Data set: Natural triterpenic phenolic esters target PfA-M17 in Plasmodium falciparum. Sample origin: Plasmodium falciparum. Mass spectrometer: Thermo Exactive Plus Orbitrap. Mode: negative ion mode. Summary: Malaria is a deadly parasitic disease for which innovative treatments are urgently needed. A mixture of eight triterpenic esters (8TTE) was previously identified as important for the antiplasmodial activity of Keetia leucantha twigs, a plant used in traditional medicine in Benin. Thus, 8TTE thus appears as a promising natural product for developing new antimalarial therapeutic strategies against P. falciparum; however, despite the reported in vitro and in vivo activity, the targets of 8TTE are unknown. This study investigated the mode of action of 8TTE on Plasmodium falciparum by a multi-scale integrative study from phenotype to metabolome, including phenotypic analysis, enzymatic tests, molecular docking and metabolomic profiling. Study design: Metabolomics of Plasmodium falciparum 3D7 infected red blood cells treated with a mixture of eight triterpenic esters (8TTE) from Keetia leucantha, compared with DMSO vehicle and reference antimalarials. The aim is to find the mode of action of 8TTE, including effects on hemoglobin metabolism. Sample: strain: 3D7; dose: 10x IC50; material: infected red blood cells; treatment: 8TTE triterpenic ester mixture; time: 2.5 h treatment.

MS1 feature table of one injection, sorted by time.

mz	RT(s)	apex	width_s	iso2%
641.321	822	7.2e5	10	-
174.627	822	6.7e5	5	-
224.023	822	6.5e5	6	-
228.051	822	6.4e5	2	-
918.030	823	2.1e6	7	-
649.996	823	2.0e6	5	-
320.977	823	1.3e6	6	-
174.892	823	1.2e6	6	-
259.056	823	8.3e5	6	-
302.044	823	7.4e5	10	-
159.985	823	5.3e5	6	-
496.941	824	1.0e6	5	-
579.795	824	1.0e6	14	-
348.973	824	1.0e6	6	22
350.935	824	5.6e5	14	-
111.008	824	1.8e6	8	-
289.067	824	1.7e6	6	-
154.998	824	1.2e6	4	-
174.940	824	1.0e6	3	-
129.019	824	9.3e5	5	-
174.973	824	8.1e5	7	-
214.181	825	2.1e6	5	-
465.357	825	7.4e5	13	-
553.339	825	7.3e5	11	-
228.051	826	1.4e6	5	-
173.082	826	5.1e6	3	-
403.831	826	2.2e6	27	-
480.041	826	8.3e5	6	-
317.098	826	6.8e5	6	-
526.863	826	6.1e5	5	-
246.068	826	5.7e5	5	-
493.062	826	5.7e5	6	-
174.952	827	4.1e6	6	-
422.025	827	9.6e5	7	-
304.078	827	8.0e5	5	-
324.050	828	7.7e5	5	-
159.066	829	2.7e6	3	-
268.131	829	1.9e6	9	35
280.131	829	7.3e5	8	-
839.047	829	5.6e5	5	-
337.104	829	5.5e5	5	-
663.085	829	1.0e6	5	-
331.039	829	5.6e5	6	-
338.988	830	3.8e6	6	30
218.139	830	2.2e6	7	-
514.952	830	1.9e6	6	-
414.043	830	9.0e5	3	-
133.014	830	6.0e5	30	-
442.016	831	3.2e6	5	2
578.958	831	2.9e6	5	4
617.980	831	1.1e6	5	-
754.921	831	6.5e5	5	-
518.902	832	1.1e6	5	-
271.057	832	5.6e5	5	-
176.925	833	1.6e6	4	-
274.165	833	1.2e6	58	-
111.081	833	6.6e5	2	-
174.960	833	2.7e6	5	-
352.899	833	1.1e6	6	-
176.935	834	2.1e6	3	-
528.863	834	5.6e5	6	-
140.967	834	1.7e6	5	-
155.071	834	7.7e5	11	-
624.851	835	1.8e6	6	-
131.071	835	1.6e6	5	-
370.891	835	1.2e6	4	-
270.976	836	6.4e5	7	-
214.181	836	3.8e6	11	-
111.081	836	3.6e6	3	-
203.056	836	6.7e5	6	-
174.960	837	2.0e6	12	-
174.893	837	5.9e5	13	-
154.965	837	5.6e5	2	-
155.071	837	4.0e6	2	-
174.953	838	2.9e6	4	-
401.050	838	2.2e6	5	4
347.171	838	2.2e6	6	-
131.071	838	2.1e6	6	-
154.965	838	8.3e5	3	-
274.056	838	5.5e5	5	-
479.046	838	5.9e5	6	-
200.953	839	1.0e6	49	-
136.076	839	9.2e5	14	-
558.063	839	8.0e5	6	-
208.061	839	5.5e5	5	-
218.139	840	2.8e6	6	-
141.055	840	1.1e6	6	-
196.976	840	8.4e5	5	-
175.096	840	2.5e6	3	-
175.096	841	4.6e6	5	-
350.911	841	6.4e5	10	-
299.233	841	6.2e5	10	-
111.081	842	4.7e6	2	-
548.866	842	8.6e5	10	-
111.081	843	5.1e6	18	-
303.083	843	3.7e6	14	-
598.050	843	1.4e6	5	4
372.902	843	1.1e6	25	-
273.109	844	5.7e5	5	-
215.184	845	2.0e6	11	-
161.081	845	2.5e6	7	-
391.309	845	1.7e6	10	28
415.353	846	4.7e6	10	3
302.233	846	4.2e6	9	-
218.139	846	3.5e6	10	-
248.023	847	1.9e6	6	5
777.948	848	1.4e6	6	8
628.915	848	8.4e5	6	-
704.016	848	7.0e5	4	-
853.049	848	6.6e5	4	-
427.018	848	5.3e5	6	-
452.952	849	4.2e6	5	3
355.260	849	2.3e6	11	-
143.035	850	2.4e6	2	-
378.097	850	1.4e6	5	-
401.015	852	1.5e6	5	-
303.083	852	1.1e6	5	-
377.135	852	7.0e5	6	-
174.953	853	1.5e6	5	-
218.139	853	3.7e6	5	-
144.038	853	7.3e5	6	-
268.191	853	6.9e5	10	-
246.170	853	6.4e5	48	-
306.048	854	2.9e6	2	-
158.118	854	1.6e6	25	-
260.150	854	1.3e6	22	-
232.155	856	4.1e6	12	-
182.988	856	2.5e6	6	-
200.129	856	6.1e5	11	-
196.938	856	1.2e6	75	-
481.008	856	7.8e5	5	-
226.996	857	1.0e6	6	-
191.092	857	5.1e6	3	-
233.030	857	5.3e5	6	-
191.019	859	4.6e6	5	-
182.988	859	3.4e6	3	-
341.038	860	2.5e6	5	-
173.082	861	5.4e6	5	-
191.092	861	5.0e6	2	-
410.026	861	1.0e6	5	-
344.244	861	6.8e5	20	-
191.019	861	5.1e6	2	-
158.082	861	7.9e5	6	-
362.616	861	7.1e5	5	-
212.980	861	6.4e5	5	-
284.223	862	1.4e6	7	-
272.223	862	9.2e5	8	-
224.056	863	6.5e5	5	-
182.988	863	4.0e6	19	-
286.238	864	3.5e6	8	1
280.131	864	9.3e5	10	-
464.097	864	6.3e5	5	-
304.176	864	2.1e6	9	-
457.602	864	1.5e6	6	-
172.098	864	1.3e6	4	-
174.952	864	9.7e5	14	-
243.009	865	6.6e5	25	-
215.176	865	1.1e6	12	-
174.952	865	8.7e5	2	-
191.019	866	4.4e6	4	-
462.066	866	5.7e5	5	-
112.985	867	5.5e5	30	-
302.051	867	1.5e6	5	-
496.026	868	1.6e6	5	3
191.092	868	4.7e6	5	-
172.098	868	3.5e6	6	-
129.055	868	2.4e6	6	-
329.280	868	1.2e6	13	-
127.076	868	1.2e6	47	-
174.953	868	1.0e6	9	-
217.071	870	1.4e6	2	-
212.129	870	5.5e5	20	-
481.008	871	1.0e6	5	-
401.338	871	8.6e5	17	-
217.071	873	5.1e6	6	1
369.589	874	1.7e6	6	-
224.056	874	1.2e6	6	-
331.260	874	6.6e5	9	-
233.102	874	1.7e6	81	-
170.118	874	7.4e5	59	-
169.048	875	7.3e5	49	-
268.132	875	2.2e6	5	-
264.137	876	7.7e5	12	-
256.228	876	7.2e5	8	-
270.985	876	6.1e5	5	-
191.019	877	3.3e6	5	-
187.061	877	7.4e5	6	-
288.181	878	4.3e6	9	-
156.103	878	3.9e6	2	-
268.132	878	2.7e6	3	-
143.071	879	2.0e6	5	-
270.129	879	9.0e5	10	-
292.176	880	1.0e6	13	-
121.029	881	5.3e6	2	-
174.960	882	7.5e5	7	-
390.249	882	7.7e5	6	-
131.071	883	1.1e6	6	-
343.260	883	8.2e5	21	-
191.019	883	3.2e6	18	-
139.076	883	7.6e5	6	-
208.134	884	1.7e6	9	-
317.196	884	5.5e5	6	-
392.265	884	2.2e6	7	-
159.098	884	2.1e6	3	-
203.109	886	1.2e6	8	37
450.082	886	1.1e6	5	-
343.098	886	7.0e5	7	-
388.270	886	6.2e5	23	-
327.198	886	7.5e5	5	-
174.960	886	7.0e5	6	-
241.105	887	8.1e5	7	-
333.191	887	7.8e5	8	-
138.019	887	5.9e5	5	-
244.155	887	1.2e6	41	-
404.265	887	1.1e6	7	-
191.092	890	3.4e6	5	-
305.196	890	1.4e6	6	-
286.238	890	2.7e6	7	-
111.081	892	3.8e6	5	-
258.098	893	6.1e5	6	28
610.112	893	5.2e6	6	8
304.552	893	3.0e6	7	-
144.066	894	2.9e6	2	-
282.207	895	4.0e6	7	-
191.092	895	3.3e6	5	-
156.946	895	3.1e6	10	-
141.017	895	2.3e6	58	-
247.118	895	8.4e5	6	-
345.275	895	3.6e6	8	-
143.071	895	2.5e6	7	20
359.124	895	1.0e6	5	-
174.960	895	5.4e5	11	-
329.244	895	5.4e5	33	-
232.155	896	4.1e6	6	-
300.181	896	6.3e5	37	-
347.170	898	3.6e6	5	1
214.181	898	2.8e6	6	-
333.191	898	9.9e5	6	-
279.106	898	9.7e5	8	-
238.071	899	6.4e5	5	-
402.249	899	3.1e6	8	3
406.244	899	1.9e6	9	-
173.078	899	1.2e6	6	-
175.085	899	6.3e5	7	-
188.092	901	2.5e6	3	-
402.010	901	3.5e6	6	2
657.940	901	3.4e6	6	4
240.484	901	1.0e6	6	-
337.034	901	6.8e5	7	-
232.155	902	5.2e6	9	-
316.212	902	1.2e6	11	-
503.958	902	9.0e5	6	-
225.113	902	2.0e6	7	-
175.097	902	1.8e6	2	-
217.071	902	1.7e6	2	-
362.602	902	6.1e5	5	-
264.137	903	2.1e6	10	37
242.212	903	1.3e6	7	-
198.113	903	5.3e5	46	-
191.019	903	2.5e6	5	-
354.983	903	9.4e5	5	-
214.181	904	2.9e6	6	-
156.946	904	2.8e6	5	-
345.239	904	1.3e6	15	-
286.165	904	1.2e6	5	-
396.993	904	9.9e5	5	-
328.249	905	4.9e6	6	2
204.123	905	6.0e5	13	-
217.071	905	4.7e6	5	1
579.026	905	2.2e6	5	4
353.029	905	6.1e5	6	-
191.019	906	2.9e6	4	-
187.097	906	2.7e6	2	-
747.935	906	1.2e6	3	-
354.973	906	9.9e5	4	-
159.066	906	1.8e6	2	-
171.066	906	1.5e6	3	-
189.076	906	1.1e6	5	-
202.108	907	1.2e6	3	-
552.892	907	8.2e5	7	-
137.024	907	1.2e6	2	-
171.066	908	1.9e6	5	-
706.874	908	1.7e6	5	6
290.948	908	1.3e6	6	10
982.082	908	7.4e5	4	-
159.066	909	2.7e6	11	-
796.869	909	2.1e6	4	9
241.317	909	1.8e6	6	-
246.941	909	6.2e5	6	-
184.985	909	1.4e6	6	-
202.108	909	1.3e6	6	-
998.077	909	7.7e5	5	-
442.919	909	5.9e5	8	-
243.171	909	5.6e5	16	-
264.959	910	5.3e6	7	-
264.962	910	1.1e6	5	-
191.019	911	3.3e6	3	-
286.933	911	2.0e6	10	-
170.082	911	1.3e6	2	-
258.207	911	1.2e6	11	-
173.009	911	1.1e6	22	-
203.092	911	9.0e5	7	-
144.066	911	7.4e5	9	-
200.129	912	9.6e5	8	-
642.124	912	6.2e5	4	-
534.196	912	6.0e5	6	-
142.123	912	5.7e5	4	-
191.092	913	3.2e6	28	-
160.105	913	1.1e6	21	-
272.222	913	9.2e5	7	-
258.098	913	7.6e5	6	-
214.181	913	3.7e6	13	-
141.017	913	1.2e6	10	-
256.228	913	1.1e6	9	-
185.081	914	4.5e6	3	-
350.920	914	2.2e6	6	-
239.092	914	8.8e5	5	-
230.175	914	5.4e5	19	-
302.233	914	1.6e6	8	-
395.548	914	6.4e5	5	-
388.944	915	3.6e6	5	-
397.306	915	1.4e6	9	-
162.982	915	8.9e5	5	-
185.081	915	5.0e6	4	-
141.092	915	8.1e5	21	-
258.170	915	6.5e5	11	-
372.238	915	6.0e5	6	-
260.487	916	1.0e6	5	-
418.954	916	9.3e5	5	-
287.197	916	9.1e5	9	-
442.016	917	4.5e6	6	2
723.191	917	3.3e6	5	5
400.944	917	2.4e6	5	-
504.942	917	1.0e6	5	-
860.132	917	7.9e5	4	-
288.181	917	3.8e6	5	-
246.941	917	3.1e6	2	-
371.537	917	3.0e6	5	-
744.082	917	1.7e6	5	6
684.169	917	1.3e6	5	-
428.131	917	7.9e5	5	-
199.968	917	7.2e5	5	-
703.680	917	5.5e5	4	-
191.019	918	3.0e6	18	-
415.353	918	2.7e6	14	-
232.155	918	1.7e6	23	-
172.098	918	1.2e6	15	-
241.478	918	9.4e5	6	-
391.309	918	9.3e5	13	38
246.941	919	3.4e6	3	-
296.186	919	2.1e6	7	-
300.217	919	8.1e5	9	-
284.222	919	3.1e6	8	-
244.155	920	4.3e6	6	-
246.170	921	4.4e6	2	-
252.992	921	1.8e6	7	-
325.601	921	6.4e5	7	-
158.923	921	5.2e5	9	-
230.139	922	8.4e5	9	-
258.134	922	7.3e5	9	-
126.500	922	5.6e5	7	-
681.951	922	5.4e5	10	-
274.165	922	3.8e6	17	-
186.113	922	1.5e6	9	-
617.583	922	6.0e5	9	-
883.160	923	1.3e6	10	10
366.927	924	9.7e5	8	-
244.191	924	7.0e5	11	-
270.207	925	3.0e6	10	-
200.092	925	1.5e6	5	-
401.015	925	1.5e6	6	-
527.969	925	9.8e5	17	-
314.197	925	5.3e5	17	-
290.160	925	1.1e6	7	-
182.118	926	5.5e5	9	-
214.181	926	3.4e6	5	-
303.192	926	2.2e6	11	-
343.259	927	2.0e6	11	-
238.072	927	9.7e5	5	-
226.144	929	4.4e6	7	-
214.181	929	3.5e6	3	-
286.165	929	2.5e6	9	-
233.102	929	8.3e5	22	-
195.150	929	1.3e6	6	-
395.291	929	1.0e6	13	-
390.249	929	5.4e5	15	-
113.097	930	1.3e6	4	-
282.147	930	5.1e6	13	32
288.181	930	4.5e6	24	-
334.223	930	1.2e6	10	-
292.176	930	9.6e5	8	8
350.218	930	7.0e5	16	-
184.097	930	5.9e5	3	-
246.164	930	5.6e5	7	-
386.254	931	7.7e5	9	-
357.275	931	5.6e5	18	-
332.207	931	5.6e5	18	-
430.120	931	7.6e5	12	-
533.416	932	1.9e6	5	-
501.335	932	1.3e6	7	5
